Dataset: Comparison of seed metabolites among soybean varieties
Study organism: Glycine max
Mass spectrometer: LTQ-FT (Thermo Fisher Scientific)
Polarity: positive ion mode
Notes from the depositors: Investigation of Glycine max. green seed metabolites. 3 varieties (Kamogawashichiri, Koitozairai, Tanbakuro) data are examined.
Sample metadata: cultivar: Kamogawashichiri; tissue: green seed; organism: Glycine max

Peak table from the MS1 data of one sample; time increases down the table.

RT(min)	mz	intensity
17.14	404.155	4.0e3
17.14	408.223	4.0e3
17.14	387.129	1.9e3
17.18	540.613	2.5e3
17.18	235.176	1.7e3
17.23	810.943	1.8e3
17.23	376.019	1.5e3
17.23	1102.535	1.0e3
17.23	810.850	9.3e2
17.32	1146.756	1.6e3
17.32	1141.659	1.4e3
17.36	611.287	9.6e2
17.36	810.828	8.7e2
17.55	406.185	2.9e3
17.55	378.016	1.9e3
17.55	1119.778	1.2e3
17.55	541.281	1.1e3
17.60	794.381	7.7e3
17.60	777.355	4.3e3
17.60	406.200	2.3e3
17.60	762.283	2.0e3
17.60	377.043	8.6e2
17.64	374.108	2.6e3
17.64	810.896	1.3e3
17.69	665.172	4.3e3
17.69	357.081	2.4e3
17.69	811.919	2.0e3
17.69	609.267	1.7e3
17.69	420.184	1.7e3
17.69	376.019	1.5e3
17.69	608.274	9.0e2
17.73	568.261	2.6e3
17.73	1118.777	1.5e3
17.73	1119.818	9.1e2
17.78	1123.677	3.2e3
17.78	420.179	2.5e3
17.78	1104.706	1.1e3
17.78	198.185	9.6e2
17.78	1120.694	9.4e2
17.78	420.190	8.8e2
